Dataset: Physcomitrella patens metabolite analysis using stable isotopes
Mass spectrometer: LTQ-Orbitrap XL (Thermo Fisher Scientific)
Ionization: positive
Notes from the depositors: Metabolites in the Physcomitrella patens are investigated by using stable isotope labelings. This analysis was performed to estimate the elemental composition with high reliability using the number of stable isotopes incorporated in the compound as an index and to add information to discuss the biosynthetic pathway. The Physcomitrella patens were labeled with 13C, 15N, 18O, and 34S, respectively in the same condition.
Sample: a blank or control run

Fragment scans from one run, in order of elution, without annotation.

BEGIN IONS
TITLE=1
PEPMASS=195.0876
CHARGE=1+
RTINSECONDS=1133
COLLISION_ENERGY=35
154.973 999
139.085 946
138.050 306
178.093 103
88.899 27
179.023 24
160.081 24
END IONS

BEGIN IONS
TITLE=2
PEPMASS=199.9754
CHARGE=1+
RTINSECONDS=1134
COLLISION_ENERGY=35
158.944 999
176.879 31
100.132 26
END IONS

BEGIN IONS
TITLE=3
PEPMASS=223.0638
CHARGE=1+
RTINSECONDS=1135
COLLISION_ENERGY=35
207.102 999
209.135 101
205.086 41
208.009 24
195.167 23
END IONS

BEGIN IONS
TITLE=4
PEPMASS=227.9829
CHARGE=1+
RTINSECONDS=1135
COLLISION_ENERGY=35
186.936 999
210.201 22
END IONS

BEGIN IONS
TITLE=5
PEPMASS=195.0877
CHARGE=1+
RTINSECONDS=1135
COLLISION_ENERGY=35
139.078 999
154.968 981
138.109 324
178.143 93
179.173 40
134.126 32
184.085 25
109.846 22
END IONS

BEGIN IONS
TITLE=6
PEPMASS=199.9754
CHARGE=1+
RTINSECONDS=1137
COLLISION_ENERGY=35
159.046 999
74.091 75
176.882 34
100.131 31
END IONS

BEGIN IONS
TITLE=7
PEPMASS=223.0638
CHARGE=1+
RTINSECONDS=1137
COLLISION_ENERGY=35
207.069 999
209.146 108
205.143 45
195.123 33
207.919 28
END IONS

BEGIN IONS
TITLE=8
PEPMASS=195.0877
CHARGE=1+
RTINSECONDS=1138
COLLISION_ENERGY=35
139.062 999
154.947 934
138.137 330
178.140 78
179.221 56
152.067 38
168.102 30
89.035 27
110.962 22
172.898 22
90.102 20
END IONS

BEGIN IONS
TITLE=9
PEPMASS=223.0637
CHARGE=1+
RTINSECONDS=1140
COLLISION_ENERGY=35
207.046 999
209.022 101
195.084 36
205.185 27
208.014 27
END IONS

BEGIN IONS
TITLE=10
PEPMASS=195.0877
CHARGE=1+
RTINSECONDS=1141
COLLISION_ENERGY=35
139.161 999
154.954 902
138.177 379
178.128 87
179.124 51
110.043 28
180.980 25
152.086 21
END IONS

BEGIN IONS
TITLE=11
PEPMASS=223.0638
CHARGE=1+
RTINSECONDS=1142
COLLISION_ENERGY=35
207.126 999
209.106 109
195.086 25
205.172 22
END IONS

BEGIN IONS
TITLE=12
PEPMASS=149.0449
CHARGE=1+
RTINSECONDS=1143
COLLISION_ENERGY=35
133.046 999
121.164 34
107.123 29
131.059 22
END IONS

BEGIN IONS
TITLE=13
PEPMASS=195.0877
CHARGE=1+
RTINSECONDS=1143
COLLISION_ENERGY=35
139.091 999
154.934 880
138.097 365
178.160 70
173.007 37
152.079 30
134.123 28
168.042 23
151.104 22
END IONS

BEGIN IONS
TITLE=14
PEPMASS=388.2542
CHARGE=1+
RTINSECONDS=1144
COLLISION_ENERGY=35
371.199 999
372.218 137
END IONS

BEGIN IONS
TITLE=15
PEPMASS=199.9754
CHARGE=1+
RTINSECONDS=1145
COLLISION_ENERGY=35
158.948 999
74.086 67
176.896 31
END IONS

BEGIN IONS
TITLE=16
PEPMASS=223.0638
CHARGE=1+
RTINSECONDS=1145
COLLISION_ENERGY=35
207.036 999
209.076 130
205.115 36
207.938 32
195.204 25
END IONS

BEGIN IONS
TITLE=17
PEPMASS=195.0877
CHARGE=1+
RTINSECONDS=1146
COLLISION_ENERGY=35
139.182 999
155.014 856
138.096 369
178.150 71
179.178 58
151.130 45
152.174 37
159.906 37
173.045 34
168.142 27
111.059 24
90.095 23
110.105 22
END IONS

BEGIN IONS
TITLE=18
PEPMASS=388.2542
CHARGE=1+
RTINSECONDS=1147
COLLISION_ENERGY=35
371.261 999
372.123 123
370.265 30
END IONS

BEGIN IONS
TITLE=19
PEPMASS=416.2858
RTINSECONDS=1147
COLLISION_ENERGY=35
371.194 999
END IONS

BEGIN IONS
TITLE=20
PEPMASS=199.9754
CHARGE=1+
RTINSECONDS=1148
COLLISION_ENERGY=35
158.965 999
74.182 71
176.753 28
100.111 22
END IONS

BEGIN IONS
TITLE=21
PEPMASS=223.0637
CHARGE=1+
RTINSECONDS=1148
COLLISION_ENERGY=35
207.054 999
209.085 114
205.222 31
195.188 29
208.047 22
END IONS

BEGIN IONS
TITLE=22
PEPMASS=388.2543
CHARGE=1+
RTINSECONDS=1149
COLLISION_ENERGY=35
371.169 999
372.196 163
353.883 43
368.927 40
373.028 32
351.021 28
355.063 26
END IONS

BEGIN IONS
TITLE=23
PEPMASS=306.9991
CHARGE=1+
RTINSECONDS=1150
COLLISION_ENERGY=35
265.860 999
289.038 22
END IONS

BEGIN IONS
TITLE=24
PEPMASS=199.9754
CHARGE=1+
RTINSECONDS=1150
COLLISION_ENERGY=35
159.002 999
74.083 74
176.836 27
END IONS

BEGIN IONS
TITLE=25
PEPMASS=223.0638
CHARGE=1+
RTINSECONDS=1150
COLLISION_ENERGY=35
207.069 999
209.127 114
205.210 31
195.129 24
END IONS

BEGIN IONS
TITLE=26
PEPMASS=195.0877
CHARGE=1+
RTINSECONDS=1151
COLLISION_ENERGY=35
155.022 999
139.095 956
138.080 383
178.097 70
179.060 52
152.089 44
111.109 41
173.025 39
151.157 29
134.064 23
110.086 23
159.987 21
END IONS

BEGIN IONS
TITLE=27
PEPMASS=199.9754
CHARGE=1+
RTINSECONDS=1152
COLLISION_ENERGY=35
158.934 999
74.101 74
176.969 29
END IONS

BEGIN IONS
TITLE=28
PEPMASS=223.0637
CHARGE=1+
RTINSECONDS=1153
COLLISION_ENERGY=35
207.103 999
209.034 95
205.150 33
195.045 25
END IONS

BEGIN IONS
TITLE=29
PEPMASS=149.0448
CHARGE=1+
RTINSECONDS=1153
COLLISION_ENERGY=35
133.035 999
107.130 24
130.939 21
END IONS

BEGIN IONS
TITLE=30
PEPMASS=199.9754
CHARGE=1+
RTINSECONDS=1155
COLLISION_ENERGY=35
158.971 999
74.071 64
176.849 24
END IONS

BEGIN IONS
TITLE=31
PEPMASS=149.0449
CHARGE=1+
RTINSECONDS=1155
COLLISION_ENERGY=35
133.011 999
121.071 29
END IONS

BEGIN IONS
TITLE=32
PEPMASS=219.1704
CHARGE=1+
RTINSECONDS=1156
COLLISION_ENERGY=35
174.066 999
134.108 118
201.139 88
178.028 59
177.109 50
175.147 26
163.013 21
END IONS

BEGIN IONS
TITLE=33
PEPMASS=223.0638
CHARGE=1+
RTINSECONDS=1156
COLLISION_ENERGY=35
207.081 999
209.152 106
195.219 23
205.137 21
END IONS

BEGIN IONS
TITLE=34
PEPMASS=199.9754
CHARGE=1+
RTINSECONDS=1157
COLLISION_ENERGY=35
158.958 999
74.076 63
176.882 33
100.136 23
END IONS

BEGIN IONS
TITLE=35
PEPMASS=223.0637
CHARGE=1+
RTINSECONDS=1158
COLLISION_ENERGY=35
207.124 999
209.065 127
205.154 31
END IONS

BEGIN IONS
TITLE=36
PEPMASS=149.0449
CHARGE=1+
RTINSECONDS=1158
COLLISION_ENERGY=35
133.060 999
121.134 36
END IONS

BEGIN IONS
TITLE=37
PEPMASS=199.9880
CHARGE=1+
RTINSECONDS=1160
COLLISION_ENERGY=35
158.971 999
176.878 40
END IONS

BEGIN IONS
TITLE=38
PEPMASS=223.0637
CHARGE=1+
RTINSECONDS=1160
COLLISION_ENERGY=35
207.071 999
209.082 122
205.220 24
195.151 21
207.993 20
END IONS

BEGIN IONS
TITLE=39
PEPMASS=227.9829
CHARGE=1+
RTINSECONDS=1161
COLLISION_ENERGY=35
187.093 999
210.138 20
END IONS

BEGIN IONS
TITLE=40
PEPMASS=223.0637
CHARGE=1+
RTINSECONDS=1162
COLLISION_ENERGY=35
207.070 999
209.103 102
195.202 23
205.176 21
END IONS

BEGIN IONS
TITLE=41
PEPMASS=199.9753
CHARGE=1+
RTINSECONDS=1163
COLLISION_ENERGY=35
158.957 999
74.059 61
176.834 30
100.173 22
END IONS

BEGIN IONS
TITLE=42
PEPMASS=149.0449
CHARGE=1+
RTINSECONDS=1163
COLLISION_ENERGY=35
133.085 999
121.087 25
END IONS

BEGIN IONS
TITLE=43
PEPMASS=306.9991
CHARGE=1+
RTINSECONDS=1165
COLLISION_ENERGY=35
265.927 999
267.037 117
265.080 82
289.094 29
END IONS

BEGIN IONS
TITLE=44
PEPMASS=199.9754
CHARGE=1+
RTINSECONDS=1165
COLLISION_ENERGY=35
159.080 999
74.107 69
176.915 31
END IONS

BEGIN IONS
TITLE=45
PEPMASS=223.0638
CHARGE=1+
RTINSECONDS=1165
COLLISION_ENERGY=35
207.055 999
209.116 112
205.247 30
195.203 22
END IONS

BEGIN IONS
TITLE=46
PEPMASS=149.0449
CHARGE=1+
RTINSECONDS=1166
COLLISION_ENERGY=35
133.036 999
121.154 39
END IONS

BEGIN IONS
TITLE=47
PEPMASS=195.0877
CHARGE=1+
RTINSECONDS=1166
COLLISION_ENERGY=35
139.088 999
155.070 827
138.092 390
178.036 67
179.090 49
152.176 36
172.950 23
111.044 22
89.993 22
END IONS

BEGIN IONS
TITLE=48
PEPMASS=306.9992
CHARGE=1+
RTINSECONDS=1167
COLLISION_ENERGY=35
265.863 999
266.982 99
283.772 44
283.079 41
289.112 36
END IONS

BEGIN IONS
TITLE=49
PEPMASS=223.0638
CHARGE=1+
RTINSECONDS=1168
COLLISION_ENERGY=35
207.074 999
209.058 104
205.111 22
195.113 20
END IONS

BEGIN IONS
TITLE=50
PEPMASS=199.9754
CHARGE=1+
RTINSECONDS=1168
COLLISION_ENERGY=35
158.901 999
74.149 58
176.928 26
100.141 21
END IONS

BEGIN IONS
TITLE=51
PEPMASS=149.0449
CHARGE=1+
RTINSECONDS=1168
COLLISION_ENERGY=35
133.113 999
121.138 33
END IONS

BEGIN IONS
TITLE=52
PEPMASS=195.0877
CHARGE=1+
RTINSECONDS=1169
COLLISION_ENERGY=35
139.077 999
154.949 939
138.023 303
178.101 100
179.151 79
152.148 35
134.072 28
END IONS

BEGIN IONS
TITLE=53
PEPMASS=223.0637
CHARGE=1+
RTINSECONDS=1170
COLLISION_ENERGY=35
207.079 999
209.102 109
195.149 24
END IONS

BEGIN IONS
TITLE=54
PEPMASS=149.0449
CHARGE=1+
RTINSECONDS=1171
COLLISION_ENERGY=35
133.062 999
121.100 29
END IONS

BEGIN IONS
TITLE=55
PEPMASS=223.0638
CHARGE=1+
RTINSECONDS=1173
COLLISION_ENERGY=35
207.057 999
209.134 109
205.121 25
195.178 23
END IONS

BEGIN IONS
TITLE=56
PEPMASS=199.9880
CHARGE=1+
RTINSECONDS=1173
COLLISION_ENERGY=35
158.960 999
176.992 30
END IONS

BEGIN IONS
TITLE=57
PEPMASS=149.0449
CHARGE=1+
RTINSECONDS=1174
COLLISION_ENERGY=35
133.072 999
121.071 37
END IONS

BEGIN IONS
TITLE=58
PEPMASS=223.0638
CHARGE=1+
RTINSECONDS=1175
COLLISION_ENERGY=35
207.045 999
209.171 101
208.080 25
205.161 22
END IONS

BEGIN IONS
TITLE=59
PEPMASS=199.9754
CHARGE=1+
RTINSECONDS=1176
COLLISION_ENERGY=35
159.015 999
74.114 72
176.844 36
100.158 24
END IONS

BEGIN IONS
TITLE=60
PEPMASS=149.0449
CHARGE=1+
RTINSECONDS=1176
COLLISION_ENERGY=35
133.147 999
121.150 33
END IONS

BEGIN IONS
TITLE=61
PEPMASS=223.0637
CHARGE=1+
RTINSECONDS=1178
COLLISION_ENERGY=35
207.081 999
209.062 119
205.148 31
195.141 23
208.019 23
END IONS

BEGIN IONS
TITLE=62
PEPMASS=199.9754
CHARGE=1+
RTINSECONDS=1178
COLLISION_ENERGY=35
158.999 999
74.160 68
176.976 24
100.144 23
END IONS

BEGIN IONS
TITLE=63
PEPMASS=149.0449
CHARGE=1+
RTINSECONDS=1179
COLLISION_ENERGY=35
133.071 999
121.140 28
END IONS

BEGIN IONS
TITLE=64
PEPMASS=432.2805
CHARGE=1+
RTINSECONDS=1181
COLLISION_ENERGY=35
415.163 999
END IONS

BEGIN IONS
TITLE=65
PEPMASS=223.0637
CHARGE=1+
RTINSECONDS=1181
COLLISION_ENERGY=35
207.078 999
209.058 85
205.217 29
195.180 27
208.002 20
END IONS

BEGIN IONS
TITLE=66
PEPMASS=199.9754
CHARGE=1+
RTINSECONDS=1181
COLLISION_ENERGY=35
159.008 999
176.936 39
END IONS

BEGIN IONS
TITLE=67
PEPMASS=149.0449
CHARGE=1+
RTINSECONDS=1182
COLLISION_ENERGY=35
133.028 999
121.100 21
END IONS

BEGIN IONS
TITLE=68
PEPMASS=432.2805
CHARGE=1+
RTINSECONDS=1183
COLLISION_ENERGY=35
415.190 999
416.264 139
END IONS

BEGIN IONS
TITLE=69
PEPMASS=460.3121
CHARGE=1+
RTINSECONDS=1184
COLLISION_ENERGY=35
415.209 999
442.027 56
413.807 32
221.084 25
371.218 24
309.155 23
177.205 22
265.136 21
END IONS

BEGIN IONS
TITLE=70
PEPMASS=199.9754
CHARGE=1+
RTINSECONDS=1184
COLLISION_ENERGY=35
158.974 999
74.099 79
176.975 29
100.086 23
END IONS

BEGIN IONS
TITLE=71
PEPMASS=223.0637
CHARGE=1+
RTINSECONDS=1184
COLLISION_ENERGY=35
207.041 999
209.131 117
205.109 29
195.207 25
207.997 23
END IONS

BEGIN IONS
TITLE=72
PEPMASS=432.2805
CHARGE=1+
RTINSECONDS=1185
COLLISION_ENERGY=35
415.221 999
416.243 135
END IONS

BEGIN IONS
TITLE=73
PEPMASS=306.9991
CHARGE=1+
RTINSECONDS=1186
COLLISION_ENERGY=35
265.845 999
END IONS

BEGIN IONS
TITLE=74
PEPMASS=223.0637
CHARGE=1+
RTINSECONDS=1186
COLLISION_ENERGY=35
207.101 999
209.029 115
205.179 25
208.024 21
END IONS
